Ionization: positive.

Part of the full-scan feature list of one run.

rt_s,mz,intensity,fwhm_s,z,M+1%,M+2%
627,143.959,2.6e1,5,-,-,-
627,275.203,6.1e0,3,-,-,-
627,730.289,3.2e1,10,-,-,-
627,184.990,3.0e1,8,-,-,-
627,368.658,6.1e0,2,-,-,-
627,294.229,5.1e0,4,-,-,-
628,699.356,2.1e1,7,-,-,-
628,101.072,6.9e0,2,-,-,-
628,124.964,5.1e0,4,-,-,-
628,137.989,5.1e0,7,-,-,-
628,110.518,5.1e0,6,-,-,-
628,677.375,4.1e0,3,-,-,-
629,367.152,1.9e1,9,-,-,-
629,112.956,1.2e1,6,-,-,-
629,660.375,5.1e0,8,-,-,-
629,131.973,3.2e0,5,-,-,-
629,287.628,2.0e0,4,-,-,-
630,269.176,3.0e0,5,-,-,-
630,293.216,1.8e1,13,-,-,-
630,102.090,6.1e0,4,-,-,-
631,115.965,2.8e1,5,-,-,-
631,154.992,2.2e1,4,-,-,-
631,169.982,1.7e1,5,-,-,-
631,127.966,6.1e0,6,-,-,-
631,101.510,6.1e0,4,-,-,-
632,366.156,1.3e1,8,-,-,-
632,201.004,1.2e1,5,-,-,-
632,100.011,1.1e1,3,-,-,-
632,103.959,3.0e0,6,-,-,-
632,112.083,3.0e0,4,-,-,-
632,376.298,5.1e0,3,-,-,-
633,112.521,1.5e1,7,-,-,-
633,156.995,1.1e1,3,-,-,-
634,101.007,7.1e0,2,-,-,-
634,185.993,6.1e0,4,-,-,-
634,618.265,3.0e0,4,-,-,-
635,111.521,2.8e1,31,-,-,-
635,731.312,1.1e1,4,-,-,-
635,171.996,1.1e1,8,-,-,-
635,114.969,9.1e0,5,-,-,-
635,111.982,1.5e1,5,-,-,-
635,110.522,7.1e0,4,-,-,-
636,102.133,7.1e0,6,-,-,-
636,131.972,4.1e0,4,-,-,-
636,137.959,3.3e0,3,-,-,-
636,434.708,2.0e0,3,-,-,-
636,113.017,1.5e1,18,-,-,-
636,335.255,1.0e1,7,-,-,-
637,287.622,7.1e0,4,-,-,-
637,143.962,2.9e1,10,-,-,-
637,169.970,8.4e0,4,-,-,-
637,259.891,6.1e0,3,-,-,-
637,114.014,4.1e0,5,-,-,-
638,521.310,6.6e0,4,-,-,-
638,101.071,5.1e0,4,-,-,-
638,111.986,1.5e1,3,-,-,-
638,110.981,3.0e0,4,-,-,-
639,241.889,3.1e1,7,-,-,-
639,114.973,8.4e0,4,-,-,-
639,178.990,4.1e0,3,-,-,-
639,145.987,4.1e0,4,-,-,-
639,452.241,6.1e0,6,-,-,-
639,700.365,2.0e0,6,-,-,-
640,201.006,8.1e0,10,-,-,-
640,169.980,1.8e1,4,-,-,-
640,694.407,1.2e1,4,-,-,-
640,129.960,4.1e0,5,-,-,-
640,131.970,4.1e0,2,-,-,-
641,187.999,3.0e0,3,-,-,-
642,101.011,6.1e0,3,-,-,-
642,295.221,4.1e0,3,-,-,-
643,101.062,5.1e0,5,-,-,-
643,286.887,4.1e0,4,-,-,-
643,155.968,3.0e0,3,-,-,-
643,275.195,5.1e0,4,-,-,-
644,115.967,2.5e1,13,-,-,-
644,159.965,1.5e1,2,-,-,-
645,169.981,2.0e1,3,-,-,-
645,101.505,5.1e0,11,-,-,-
645,113.916,4.1e0,3,-,-,-
645,239.887,8.0e0,4,-,-,-
645,284.910,6.1e0,5,-,-,-
646,243.889,1.5e1,3,-,-,-
646,101.013,7.0e0,3,-,-,-
647,353.276,2.9e1,8,-,-,-
647,101.073,9.1e0,4,-,-,-
647,117.957,8.9e0,3,-,-,-
647,176.977,3.0e0,4,-,-,-
648,277.224,2.0e1,3,-,-,-
648,159.968,1.5e1,4,-,-,-
648,274.873,9.1e0,3,-,-,-
650,144.977,1.2e1,4,-,-,-
650,253.913,2.0e0,4,-,-,-
650,139.993,3.3e1,5,-,-,-
650,258.893,1.1e1,7,-,-,-
650,153.987,9.9e0,6,-,-,-
651,102.130,7.1e0,4,-,-,-
652,111.522,2.5e1,8,-,-,-
652,184.984,3.0e1,3,-,-,-
652,241.885,2.8e1,7,-,-,-
652,144.987,7.1e0,4,-,-,-
652,146.978,3.0e0,3,-,-,-
653,100.010,1.0e1,6,-,-,-
654,110.974,5.1e0,8,-,-,-
654,129.951,4.1e0,6,-,-,-
654,199.168,2.0e0,3,-,-,-
655,109.019,5.1e0,4,-,-,-
655,101.006,5.0e0,4,-,-,-
655,321.898,2.0e0,6,-,-,-
655,101.513,7.1e0,3,-,-,-
655,337.286,2.0e0,5,-,-,-
656,184.989,2.8e1,2,-,-,-
656,153.982,9.5e0,4,-,-,-
656,103.961,6.1e0,4,-,-,-
656,154.991,2.0e1,4,-,-,-
656,113.018,1.7e1,9,-,-,-
656,122.960,2.0e0,2,-,-,-
656,302.974,2.0e0,4,-,-,-
657,143.964,3.4e1,16,-,-,-
657,241.889,3.0e1,5,-,-,-
657,101.506,5.1e0,3,-,-,-
657,577.276,5.1e0,5,-,-,-
658,111.520,3.1e1,8,-,-,-
658,112.519,1.8e1,5,-,-,-
658,165.991,1.2e1,2,-,-,-
658,260.898,4.1e0,5,-,-,-
659,114.976,6.1e0,3,-,-,-
659,149.022,4.1e0,5,-,-,-
659,101.967,3.0e0,7,-,-,-
659,100.012,1.1e1,3,-,-,-
659,101.073,9.1e0,2,-,-,-
660,108.965,4.1e0,2,-,-,-
660,330.132,3.0e0,4,-,-,-
660,137.965,6.1e0,5,-,-,-
660,148.968,2.0e0,6,-,-,-
661,241.886,2.9e1,14,-,-,-
661,258.882,9.1e0,8,-,-,-
661,507.272,3.0e0,5,-,-,-
661,506.259,4.1e0,3,-,-,-
662,115.968,2.3e1,6,-,-,-
662,239.894,7.1e0,6,-,-,-
662,102.132,5.1e0,5,-,-,-
662,202.995,3.0e0,4,-,-,-
663,143.960,2.5e1,11,-,-,-
663,130.008,7.4e0,5,-,-,-
663,171.992,1.1e1,6,-,-,-
663,256.921,8.1e0,7,-,-,-
663,109.028,3.0e0,6,-,-,-
664,111.518,2.2e1,3,-,-,-
664,140.999,1.8e1,4,-,-,-
664,270.886,3.0e0,4,-,-,-
664,479.301,2.9e1,4,-,-,-
665,143.963,2.3e1,4,-,-,-
665,169.981,1.8e1,4,-,-,-
665,101.072,1.0e1,7,-,-,-
665,149.031,3.0e0,4,-,-,-
666,111.985,2.0e1,15,-,-,-
666,278.220,1.5e1,4,-,-,-
666,100.014,1.2e1,10,-,-,-
667,480.309,5.1e0,4,-,-,-
667,243.895,1.3e1,5,-,-,-
668,277.222,3.0e1,6,-,-,-
668,115.966,2.5e1,14,-,-,-
668,124.962,5.1e0,3,-,-,-
669,153.988,1.3e1,8,-,-,-
669,102.033,6.1e0,9,-,-,-
669,155.002,1.4e1,6,-,-,-
669,101.507,6.4e0,4,-,-,-
670,163.991,8.1e0,4,-,-,-
670,156.976,1.0e1,4,-,-,-
670,127.963,5.1e0,6,-,-,-
671,130.970,3.2e1,6,-,-,-
671,147.966,9.1e0,3,-,-,-
671,114.967,8.2e0,4,-,-,-
671,154.992,2.7e1,6,-,-,-
671,158.004,1.1e1,7,-,-,-
671,274.864,7.1e0,4,-,-,-
671,111.346,2.0e0,4,-,-,-
672,184.988,3.4e1,10,-,-,-
672,111.981,1.9e1,7,-,-,-
672,178.992,5.1e0,5,-,-,-
672,101.512,3.0e0,6,-,-,-
672,101.012,4.1e0,5,-,-,-
672,335.259,4.1e0,4,-,-,-
673,117.965,1.3e1,4,-,-,-
673,353.275,2.9e1,6,-,-,-
674,102.506,4.1e0,4,-,-,-
674,115.970,2.0e1,5,-,-,-
674,142.992,1.1e1,4,-,-,-
675,488.261,8.1e0,4,-,-,-
675,254.913,4.1e0,3,-,-,-
676,130.967,3.0e1,8,-,-,-
676,145.960,1.6e1,3,-,-,-
676,453.260,3.0e0,4,-,-,-
677,579.283,1.9e1,4,-,-,-
677,101.510,1.0e1,7,-,-,-
679,223.989,7.3e0,5,-,-,-
679,110.963,4.1e0,4,-,-,-
679,487.259,3.5e1,8,-,-,-
679,579.299,1.9e1,5,-,-,-
679,507.285,8.5e0,6,-,-,-
679,101.008,6.1e0,8,-,-,-
679,110.521,6.1e0,5,-,-,-
679,109.519,4.1e0,7,-,-,-
679,178.988,3.0e0,4,-,-,-
679,157.088,2.0e0,7,-,-,-
680,158.007,1.1e1,7,-,-,-
680,256.924,9.1e0,6,-,-,-
680,117.957,8.1e0,7,-,-,-
680,560.181,6.1e0,6,-,-,-
681,334.244,8.1e0,3,-,-,-
681,140.952,6.3e0,4,-,-,-
681,524.727,2.0e0,4,-,-,-
682,103.969,2.0e0,4,-,-,-
682,143.962,2.8e1,9,-,-,-
682,165.990,1.2e1,4,-,-,-
683,157.088,2.0e0,7,-,-,-
683,159.971,1.1e1,6,-,-,-
683,288.629,8.9e0,5,-,-,-
683,108.024,4.1e0,4,-,-,-
684,184.992,3.1e1,5,-,-,-
684,111.984,1.3e1,9,-,-,-
684,142.954,5.1e0,5,-,-,-
684,109.028,2.0e0,3,-,-,-
684,102.127,5.3e0,3,-,-,-
684,596.321,5.1e0,5,-,-,-
685,635.209,1.0e1,6,-,-,-
685,261.228,6.1e0,5,-,-,-
685,153.129,4.1e0,5,-,-,-
685,100.951,3.0e0,4,-,-,-
685,130.008,8.4e0,3,-,-,-
685,113.517,5.1e0,2,-,-,-
686,128.953,3.4e1,6,-,-,-
686,113.016,1.9e1,22,-,-,-
686,169.982,1.4e1,11,-,-,-
686,148.474,3.0e0,2,-,-,-
686,202.951,2.0e0,4,-,-,-
686,182.978,2.4e1,3,-,-,-
686,117.963,1.4e1,8,-,-,-
686,145.956,1.3e1,4,-,-,-
686,287.630,1.1e1,5,-,-,-
686,354.943,3.0e0,4,-,-,-
687,125.967,7.1e0,5,-,-,-
687,147.058,2.0e0,4,-,-,-
688,579.282,2.5e1,7,-,-,-
688,112.959,1.5e1,6,-,-,-
688,101.504,7.1e0,3,-,-,-
688,140.999,1.9e1,4,-,-,-
688,537.312,1.8e1,5,-,-,-
689,111.521,3.2e1,32,-,-,-
689,115.969,2.3e1,12,-,-,-
689,259.888,5.1e0,4,-,-,-
689,112.762,4.1e0,3,-,-,-
689,406.192,3.0e0,5,-,-,-
689,261.221,1.5e1,6,-,-,-
690,184.984,3.5e1,2,-,-,-
690,480.313,1.3e1,3,-,-,-
690,102.129,5.1e0,4,-,-,-
690,113.515,2.0e0,4,-,-,-
690,559.176,1.0e1,4,-,-,-
691,125.974,6.1e0,4,-,-,-
691,130.007,5.1e0,5,-,-,-
691,199.976,3.2e0,4,-,-,-
691,497.316,1.0e1,3,-,-,-
691,214.900,3.0e0,3,-,-,-
692,154.993,2.1e1,10,-,-,-
692,537.305,1.5e1,6,-,-,-
692,124.954,5.1e0,3,-,-,-
692,196.001,3.0e0,7,-,-,-
692,596.314,3.0e0,6,-,-,-
692,241.888,2.3e1,6,-,-,-
692,597.301,1.0e1,8,-,-,-
692,178.989,6.1e0,4,-,-,-
692,127.970,4.1e0,5,-,-,-
693,138.978,1.1e1,5,-,-,-
693,568.245,9.1e0,6,-,-,-
693,240.102,4.1e0,7,-,-,-
693,243.889,1.4e1,4,-,-,-
693,291.887,4.1e0,4,-,-,-
693,236.943,3.0e0,6,-,-,-
694,167.993,7.1e0,4,-,-,-
694,282.913,7.1e0,4,-,-,-
694,151.986,3.0e0,5,-,-,-
695,112.966,1.1e1,7,-,-,-
695,158.003,1.1e1,5,-,-,-
695,335.152,3.1e0,4,-,-,-
696,156.990,1.2e1,3,-,-,-
696,469.235,1.2e1,4,-,-,-
696,262.213,3.0e0,5,-,-,-
696,115.966,3.2e1,4,-,-,-
696,112.519,2.2e1,27,-,-,-
696,259.209,6.0e0,5,-,-,-
697,165.989,1.5e1,4,-,-,-
697,239.895,5.1e0,3,-,-,-
697,102.088,4.1e0,3,-,-,-
697,114.970,9.1e0,4,-,-,-
698,558.174,4.2e0,3,-,-,-
698,130.967,3.2e1,20,-,-,-
698,115.970,2.3e1,6,-,-,-
698,469.246,1.2e1,3,-,-,-
698,111.121,3.0e0,2,-,-,-
699,145.962,1.4e1,4,-,-,-
699,158.000,1.4e1,5,-,-,-
699,117.962,8.1e0,8,-,-,-
699,578.229,5.1e0,4,-,-,-
699,115.114,3.0e0,5,-,-,-
700,138.980,1.0e1,4,-,-,-
701,128.953,3.3e1,10,-,-,-
701,489.271,5.1e0,4,-,-,-
701,102.031,6.9e0,4,-,-,-
701,109.023,4.1e0,6,-,-,-
702,335.264,2.2e1,3,-,-,-
702,243.884,1.4e1,4,-,-,-
702,102.093,5.1e0,6,-,-,-
702,111.557,2.0e0,5,-,-,-
703,140.955,8.4e0,7,-,-,-
703,101.510,6.1e0,6,-,-,-
703,274.854,5.3e0,5,-,-,-
704,597.312,7.1e0,5,-,-,-
704,113.020,2.5e1,11,-,-,-
704,140.995,2.0e1,7,-,-,-
704,201.015,9.1e0,5,-,-,-
705,245.883,9.1e0,3,-,-,-
705,109.020,7.1e0,9,-,-,-
705,454.379,3.0e0,3,-,-,-
705,492.253,2.0e0,2,-,-,-
706,303.883,6.1e0,7,-,-,-
706,103.962,2.0e0,3,-,-,-
707,241.894,3.1e1,13,-,-,-
707,111.983,1.8e1,12,-,-,-
707,522.292,1.2e1,2,-,-,-
707,201.002,8.1e0,6,-,-,-
707,102.130,8.1e0,6,-,-,-
707,117.962,1.7e1,8,-,-,-
707,496.342,1.4e1,6,-,-,-
707,272.890,5.1e0,6,-,-,-
708,286.898,5.1e0,3,-,-,-
708,279.238,3.3e1,6,-,-,-
708,169.975,8.4e0,7,-,-,-
709,223.986,1.0e1,3,-,-,-
709,274.864,7.1e0,4,-,-,-
709,102.032,5.1e0,4,-,-,-
709,112.950,3.0e0,3,-,-,-
709,523.277,3.7e0,4,-,-,-
709,101.956,2.0e0,6,-,-,-
710,243.892,2.3e1,6,-,-,-
710,140.959,1.3e1,4,-,-,-
710,142.996,1.3e1,9,-,-,-
710,101.072,1.2e1,8,-,-,-
711,112.970,1.2e1,4,-,-,-
711,143.960,3.0e1,16,-,-,-
711,114.018,6.5e0,5,-,-,-
711,213.902,6.1e0,3,-,-,-
711,183.966,4.1e0,3,-,-,-
712,572.437,1.7e1,5,-,-,-
712,124.956,7.1e0,5,-,-,-
712,599.422,2.0e0,4,-,-,-
712,265.895,2.0e0,5,-,-,-
712,130.969,2.6e1,14,-,-,-
712,256.920,7.1e0,4,-,-,-
712,102.014,3.0e0,4,-,-,-
713,125.967,1.2e1,13,-,-,-
713,489.335,1.7e1,3,-,-,-
713,141.003,1.3e1,6,-,-,-
713,159.973,1.1e1,4,-,-,-
713,126.967,7.1e0,4,-,-,-
713,393.329,7.1e0,3,-,-,-
713,455.390,6.1e0,5,-,-,-
713,497.349,3.0e0,8,-,-,-
714,128.955,3.2e1,30,-,-,-
714,149.029,3.0e0,4,-,-,-
714,143.038,3.0e0,4,-,-,-
714,101.509,7.1e0,5,-,-,-
715,528.419,2.1e1,3,-,-,-
715,154.989,1.7e1,8,-,-,-
715,282.912,1.1e1,4,-,-,-
715,114.012,7.1e0,3,-,-,-
715,437.365,5.1e0,4,-,-,-
715,103.956,2.0e0,3,-,-,-
715,446.322,1.1e1,7,-,-,-
715,127.966,4.1e0,3,-,-,-
715,259.892,2.0e0,5,-,-,-
716,145.963,1.3e1,3,-,-,-
716,114.973,6.1e0,9,-,-,-
716,440.358,3.3e1,3,-,-,-
716,366.323,3.0e1,6,-,-,-
716,313.917,6.1e0,5,-,-,-
716,577.380,5.1e0,5,-,-,-
716,391.280,2.0e0,3,-,-,-
717,396.340,2.9e1,4,-,-,-
717,423.336,2.3e1,3,-,-,-
717,140.998,2.2e1,8,-,-,-
717,158.002,1.3e1,4,-,-,-
717,467.363,1.0e1,4,-,-,-
717,486.393,2.0e0,3,-,-,-
718,142.987,1.3e1,6,-,-,-
718,100.010,1.0e1,2,-,-,-
718,109.521,6.1e0,4,-,-,-
718,306.893,4.1e0,4,-,-,-
718,313.236,1.7e1,6,-,-,-
